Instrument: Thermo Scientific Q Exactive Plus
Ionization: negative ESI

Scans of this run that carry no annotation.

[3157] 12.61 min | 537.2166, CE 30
         Mass    norm. int.
===========================
     537.2124           999
     515.4241            84
     509.2230           427
     491.1989           584
     465.2303           734
     461.1998           160
     447.2137           355
     306.3631            84
     294.2162            80
     231.8386            65
     178.1931            75
     161.9512            68
     132.9459            72
     102.1324            69
      96.9601           196
      90.9336           187
      79.9571            94
      61.9884            92

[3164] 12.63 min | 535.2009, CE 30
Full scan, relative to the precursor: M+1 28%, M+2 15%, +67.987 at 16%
         Mass    norm. int.
===========================
     535.2010           375
     516.6577            31
     490.1987            83
     489.2660            44
     489.1948           733
     461.2008            40
     446.2076           106
     445.2047           999
     389.2702           105
     371.1335            39
     167.0358            23
     127.1664            29
      96.9598            36

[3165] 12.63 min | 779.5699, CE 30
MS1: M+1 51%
         Mass    norm. int.
===========================
     779.5720            23
     407.2788            27
     390.2729           107
     389.2699           999

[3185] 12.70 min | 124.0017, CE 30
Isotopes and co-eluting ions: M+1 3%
         Mass    norm. int.
===========================
     119.3139           649
     117.1032           765
      97.4397           999
      76.0068           868
      64.7206           815

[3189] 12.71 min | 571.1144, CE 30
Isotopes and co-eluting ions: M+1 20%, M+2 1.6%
         Mass    norm. int.
===========================
     571.1139           999
     471.0846           285
     451.0768           381
     431.0693           440
     411.0627           422
     391.0590           285
     371.0511           396
     351.0457           495
     331.0381           462
     311.0326           479
     291.0272           184
     287.0505           223
     267.0435           205
     255.2336           396
     152.9963           576
      78.9592           250
      67.9190           465
      61.9885           630

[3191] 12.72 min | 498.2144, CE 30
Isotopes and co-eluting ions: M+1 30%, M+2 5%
         Mass    norm. int.
===========================
     283.9665            58
     252.2586            58
     231.2433            62
      96.9603           355
      84.0091           999
      68.0427           365
      61.9879           128

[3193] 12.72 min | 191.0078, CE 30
         Mass    norm. int.
===========================
     146.9388           293
     103.9203            34
     102.9488           999
      87.9254            78
      58.9590            34
      56.9959            39

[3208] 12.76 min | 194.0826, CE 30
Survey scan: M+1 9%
         Mass    norm. int.
===========================
     194.0822           999
     179.0590             8

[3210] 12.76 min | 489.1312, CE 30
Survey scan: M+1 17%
         Mass    norm. int.
===========================
     489.1326           999
     197.7820           131

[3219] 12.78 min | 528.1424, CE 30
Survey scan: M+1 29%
         Mass    norm. int.
===========================
     234.2413            97
     234.0914            91
     198.1684            89
     110.9077            81
      96.9601           336
      84.0092           397
      61.9884           999

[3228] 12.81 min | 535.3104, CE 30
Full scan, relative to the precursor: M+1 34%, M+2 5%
         Mass    norm. int.
===========================
     535.3108           999
     133.8290             5
      96.9600            65
      79.9574            11

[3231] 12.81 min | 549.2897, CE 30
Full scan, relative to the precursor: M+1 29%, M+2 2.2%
         Mass    norm. int.
===========================
     549.2900           999
      96.9601            50
      61.0350            53
      61.0315            15

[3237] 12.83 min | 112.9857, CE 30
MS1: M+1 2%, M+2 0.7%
         Mass    norm. int.
===========================
      70.3354           999
      68.7619           970

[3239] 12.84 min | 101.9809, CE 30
         Mass    norm. int.
===========================
      97.4416           999
      90.9163           170
      69.0493           182
      54.7952           160
      51.7463           147

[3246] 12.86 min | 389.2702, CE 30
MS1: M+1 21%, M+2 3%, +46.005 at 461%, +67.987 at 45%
         Mass    norm. int.
===========================
     389.2700           999
     371.2582            10

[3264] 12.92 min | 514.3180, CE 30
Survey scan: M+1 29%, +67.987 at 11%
         Mass    norm. int.
===========================
     499.8625           147
     325.2191           999
     221.1361           129
     144.1024           134
     123.1259           122
      85.0296           320
      61.9884           116

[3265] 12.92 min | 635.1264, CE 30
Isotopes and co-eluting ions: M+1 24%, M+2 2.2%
         Mass    norm. int.
===========================
     635.1264           999
     615.1242            92
     555.1031           110
     535.0957           108
     515.0893           268
     495.0845           268
     475.0770           224
     455.0691           177
     435.0626           268
     415.0570           280
     395.0508           342
     375.0451           297
     371.0664            66
     355.0389           300
     351.0614           121
     335.0341           143
     331.0559           179
     311.0499           141

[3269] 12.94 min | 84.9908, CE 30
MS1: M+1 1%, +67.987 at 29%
         Mass    norm. int.
===========================
      50.8174           999

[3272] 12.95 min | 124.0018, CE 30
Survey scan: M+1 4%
         Mass    norm. int.
===========================
     110.5837           210
     104.2511           206
     100.3850           191
      97.4376           379
      68.4994           999
      60.2961           202
      56.0732           247

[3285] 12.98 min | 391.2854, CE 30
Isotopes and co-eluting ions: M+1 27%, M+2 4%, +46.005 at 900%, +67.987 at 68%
         Mass    norm. int.
===========================
     391.2853           999
     373.2753             8

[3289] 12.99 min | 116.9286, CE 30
         Mass    norm. int.
===========================
     106.5951           249
      97.4419           999

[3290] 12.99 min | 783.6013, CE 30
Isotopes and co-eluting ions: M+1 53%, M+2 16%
         Mass    norm. int.
===========================
     783.6009            80
     409.2960            38
     392.2887           138
     391.2854           999

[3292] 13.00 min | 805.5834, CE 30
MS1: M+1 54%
         Mass    norm. int.
===========================
     805.5831           999
     413.2676            58
     409.2962            59
     392.2890            84
     391.2854           728

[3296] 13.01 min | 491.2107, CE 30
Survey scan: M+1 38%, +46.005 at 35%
         Mass    norm. int.
===========================
     491.2116           999
     473.1983            31
     455.1898            14
     198.8363            13
     117.9285            15
     116.9285           286
     115.9208           101
     112.8855            12
     100.9335            23
      99.9258            75
      96.9600            47
      73.9402            11

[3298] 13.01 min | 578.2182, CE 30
         Mass    norm. int.
===========================
     578.2171           999
     565.2126           133
     534.2318           226
     504.2194           324
     491.2134            65
     478.2403           120
     460.2299            91
     413.3753            63
     372.7581            58
     245.0923            55
     223.2672            90
     175.9418            91
     149.1270            52
     144.9242            64
     122.0052            51
     116.9286           206
     115.9207           104
      99.9258            61

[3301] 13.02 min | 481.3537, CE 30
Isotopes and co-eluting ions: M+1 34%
         Mass    norm. int.
===========================
     481.3552           999
     471.9352            22
     253.2202            38
     223.0547            25
     152.9962            92
     118.1128            21
      96.9600            30
      89.0244           195
      59.9777            22

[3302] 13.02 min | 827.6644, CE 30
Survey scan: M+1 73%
         Mass    norm. int.
===========================
     827.6647            40
     409.2955            89
     392.2887           143
     391.2853           999

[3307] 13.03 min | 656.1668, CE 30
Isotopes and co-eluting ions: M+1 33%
         Mass    norm. int.
===========================
     471.1201            68
     451.1125           154
     431.1068            45
     411.0989            21
     391.0948            23
     371.0872            28
     351.0828            25
     331.0760            24
     311.0702            30
      84.0090           999
      67.9340            53
      67.9300            25
      61.9884            23

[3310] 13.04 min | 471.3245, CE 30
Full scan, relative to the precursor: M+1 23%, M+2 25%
         Mass    norm. int.
===========================
     385.9896           115
     203.8243           103
      67.9067           999
      57.9395           100
      52.9618            94

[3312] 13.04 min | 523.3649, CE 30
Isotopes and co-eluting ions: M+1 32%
         Mass    norm. int.
===========================
     523.3705           999
     505.3544           148
     295.2645           161
     265.0349            49
     227.2023            53
     180.1867            46
     152.9960           142
     145.0512            60
     138.9834            39
      96.9600            68
      67.9431           307
      61.9884            54

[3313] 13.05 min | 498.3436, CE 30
         Mass    norm. int.
===========================
     457.2578           175
     414.2686           104
     413.2672           999
     413.2105            26
     395.2568           116
     355.2653            48
      96.9600           348
      68.0007           128
      61.9884           405

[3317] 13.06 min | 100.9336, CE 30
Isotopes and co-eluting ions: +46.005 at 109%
         Mass    norm. int.
===========================
      98.5481           999
      86.2889           957
      80.5314           952
      67.8385           952
      58.8534           934
      55.6201           998
      55.0515           966
      53.6052           984

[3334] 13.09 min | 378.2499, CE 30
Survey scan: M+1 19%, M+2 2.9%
         Mass    norm. int.
===========================
     185.3746            27
     178.7929            28
     152.3607            26
      96.5253            27
      95.4159            25
      80.5703            28
      61.9884           999

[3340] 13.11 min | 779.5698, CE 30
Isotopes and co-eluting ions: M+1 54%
         Mass    norm. int.
===========================
     779.5684           108
     407.2804           128
     390.2732           117
     389.2697           999

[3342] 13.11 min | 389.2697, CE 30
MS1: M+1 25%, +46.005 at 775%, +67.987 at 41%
         Mass    norm. int.
===========================
     389.3751             7
     389.2697           999
     389.1861             7
     389.1656             8

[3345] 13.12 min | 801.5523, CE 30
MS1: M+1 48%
         Mass    norm. int.
===========================
     801.5518           999
     613.1570            56
     411.2514            87
     407.2808            78
     390.2729           146
     389.2695           849
     353.2930            47
     344.7630            52
     105.9690            44
      94.0188            46
      68.0366           313

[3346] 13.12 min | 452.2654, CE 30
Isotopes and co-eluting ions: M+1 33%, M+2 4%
         Mass    norm. int.
===========================
     452.2721           313
     255.2335           150
     152.9956            75
     134.0847            58
      78.9592           161
      61.9884           999
      54.9431            53

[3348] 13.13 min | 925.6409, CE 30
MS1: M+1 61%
         Mass    norm. int.
===========================
     860.8817            27
     838.9958            26
     536.3144           196
     535.3104           999
     522.9405            30
     470.9703            24
     312.9551            23
     296.7187            25
     272.7793            21
      83.9253            22
      71.0632            23

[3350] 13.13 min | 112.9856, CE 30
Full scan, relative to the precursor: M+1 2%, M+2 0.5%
         Mass    norm. int.
===========================
     103.7170           972
      70.6338           999
      53.5122           945

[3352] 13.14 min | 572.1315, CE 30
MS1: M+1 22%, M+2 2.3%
         Mass    norm. int.
===========================
     384.2098            78
     301.0247           307
     195.0563            71
     152.9961            61
     105.9315            80
      84.0090           999

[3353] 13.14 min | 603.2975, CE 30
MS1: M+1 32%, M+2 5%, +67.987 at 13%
         Mass    norm. int.
===========================
     603.2970           391
     536.3129           146
     535.3099           999

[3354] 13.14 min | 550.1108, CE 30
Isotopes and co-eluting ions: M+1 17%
         Mass    norm. int.
===========================
      76.9456            51
      65.0567            38
      61.9883           999

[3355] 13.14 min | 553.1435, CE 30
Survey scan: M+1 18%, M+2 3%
         Mass    norm. int.
===========================
     553.1429           999
     507.1972           275
     440.1886           252
     272.1697           251
     152.9961           360
      77.9224           213
      61.9883           260

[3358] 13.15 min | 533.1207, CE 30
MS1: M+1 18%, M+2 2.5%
         Mass    norm. int.
===========================
     465.3033           999
     367.3276           529
      66.9309           477

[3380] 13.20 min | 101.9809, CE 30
         Mass    norm. int.
===========================
      97.4392           999
      69.9437           160
      69.4665           179
      56.2419           194

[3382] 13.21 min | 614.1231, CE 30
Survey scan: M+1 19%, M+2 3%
         Mass    norm. int.
===========================
      61.9884           999

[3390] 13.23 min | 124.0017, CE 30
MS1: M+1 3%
         Mass    norm. int.
===========================
     115.9989           789
      97.4392           999
      93.9136           815
      87.0471           848

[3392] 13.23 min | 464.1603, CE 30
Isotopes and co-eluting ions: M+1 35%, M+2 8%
         Mass    norm. int.
===========================
     432.4775            49
     377.1582            56
     361.1321            72
     267.2332            41
     265.1672            47
     150.0641            46
     149.0612            59
      96.9601           592
      84.0091           999
      66.0854            45

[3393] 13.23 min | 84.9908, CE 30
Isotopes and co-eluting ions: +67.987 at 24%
         Mass    norm. int.
===========================
      78.9100           907
      70.4734           872
      63.5177           851
      60.7244           999

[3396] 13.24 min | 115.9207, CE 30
         Mass    norm. int.
===========================
      68.8820           999
      62.8013           965

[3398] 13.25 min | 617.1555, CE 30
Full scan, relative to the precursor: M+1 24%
         Mass    norm. int.
===========================
     617.1542           999
     524.7792           702
     503.2449           740
     194.9943           559
     193.1178           562
     182.0498           482
     176.8938           521
      50.0600           479

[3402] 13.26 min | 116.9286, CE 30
         Mass    norm. int.
===========================
      98.2869           138
      97.4381           488
      82.6413           143
      80.7004           158
      68.1212           999
      63.3288           183
      58.3225           141

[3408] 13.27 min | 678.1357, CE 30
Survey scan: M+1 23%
         Mass    norm. int.
===========================
     216.0047            22
     178.2228            21
     140.0119            20
      78.9590            34
      61.9884           999

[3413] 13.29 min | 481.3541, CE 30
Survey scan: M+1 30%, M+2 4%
         Mass    norm. int.
===========================
     481.3576           999
      78.9590           134
      69.0663           224
      69.0630           306

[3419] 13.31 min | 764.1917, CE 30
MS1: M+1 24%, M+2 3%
         Mass    norm. int.
===========================
     579.1230            86
     559.1154           109
     539.1131            24
     431.0238            21
     298.3613            21
     103.0399            23
      84.0091           999
      61.9885            21

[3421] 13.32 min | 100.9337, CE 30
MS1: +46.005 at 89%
         Mass    norm. int.
===========================
      98.2715           999
      52.4815           921

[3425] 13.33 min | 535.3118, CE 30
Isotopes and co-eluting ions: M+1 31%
         Mass    norm. int.
===========================
     535.3100           999
     509.1902             8
     235.2334             7
      96.9600            16
      77.1031             6
      67.8810            55

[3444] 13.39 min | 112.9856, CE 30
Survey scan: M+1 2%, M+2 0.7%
         Mass    norm. int.
===========================
     107.3124           823
     103.8707           873
     102.8379           850
      91.3762           865
      85.7298           933
      79.1490           842
      70.4906           992
      63.9333           897
      58.2406           999

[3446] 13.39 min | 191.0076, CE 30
         Mass    norm. int.
===========================
     146.9386           291
     103.9203            26
     102.9487           999
      87.9253            65
      61.9884            36
      58.9589            44
      56.9958           101

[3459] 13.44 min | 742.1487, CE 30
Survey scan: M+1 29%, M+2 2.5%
         Mass    norm. int.
===========================
      68.1604            26
      61.9884           999

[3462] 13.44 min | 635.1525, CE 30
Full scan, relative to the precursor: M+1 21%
         Mass    norm. int.
===========================
     554.9598           483
     419.3724           492
     132.1553           438
      84.0091           999

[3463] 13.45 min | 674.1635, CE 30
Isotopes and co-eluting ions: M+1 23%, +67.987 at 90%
         Mass    norm. int.
===========================
     400.1569            34
     319.6810            31
     112.9717            30
      95.0588            30
      84.0091           999
      57.9757            52

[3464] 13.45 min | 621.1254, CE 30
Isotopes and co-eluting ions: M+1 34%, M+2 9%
         Mass    norm. int.
===========================
     121.8536           260
      67.9836           915
      67.9795           999

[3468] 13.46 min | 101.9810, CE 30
         Mass    norm. int.
===========================
      97.4385           948
      85.5220           994
      73.7927           889
      54.7646           999
      54.1008           829

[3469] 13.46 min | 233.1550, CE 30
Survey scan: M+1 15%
         Mass    norm. int.
===========================
     233.2032             7
     233.1934             6
     233.1546           999
     233.1159             6
     233.1061             7

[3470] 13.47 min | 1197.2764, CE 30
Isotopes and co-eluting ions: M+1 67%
         Mass    norm. int.
===========================
     624.4214           862
     305.3062           790
     302.8909           999
     222.1712           742
     209.0113           762
     182.9225           875
     105.0429           688

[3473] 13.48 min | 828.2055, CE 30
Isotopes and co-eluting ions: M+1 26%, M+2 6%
         Mass    norm. int.
===========================
     643.1362            31
     623.1227            34
     539.8688            20
     487.3739            23
     468.2471            26
     103.0398            23
      84.0090           999

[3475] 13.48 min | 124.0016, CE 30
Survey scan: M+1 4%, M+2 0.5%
         Mass    norm. int.
===========================
      81.6600           999

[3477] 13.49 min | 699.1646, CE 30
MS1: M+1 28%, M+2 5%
         Mass    norm. int.
===========================
     651.1477           412
     253.8090           378
     222.9035           363
     183.9720           384
     103.0398           433
      97.9000           357
      84.0091           999
      68.9313           842
      68.9281           462
      65.0046           336

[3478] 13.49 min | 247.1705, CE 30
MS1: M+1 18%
         Mass    norm. int.
===========================
     247.1702           999
      97.4386            27

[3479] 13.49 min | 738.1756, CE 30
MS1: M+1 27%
         Mass    norm. int.
===========================
     689.4556            21
     451.0063            22
     406.9673            21
     222.0739            22
     192.9319            21
      85.0126            27
      84.0090           999
      62.9249            20
      57.9756            40

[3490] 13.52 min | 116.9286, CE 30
         Mass    norm. int.
===========================
     113.6083           851
     103.2983           873
     102.9848           999
      97.3276           998
      80.7216           790
      72.2999           797
      56.5401           909

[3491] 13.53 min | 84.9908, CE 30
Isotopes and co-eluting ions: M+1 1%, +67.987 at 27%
         Mass    norm. int.
===========================
      80.2170           819
      78.2847           999

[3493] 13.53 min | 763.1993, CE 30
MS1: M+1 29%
         Mass    norm. int.
===========================
     742.4853           649
     734.2184           744
     589.2209           723
     480.2831           999
     261.7769           574
     222.8666           828
      84.0093           546
      61.9885           667
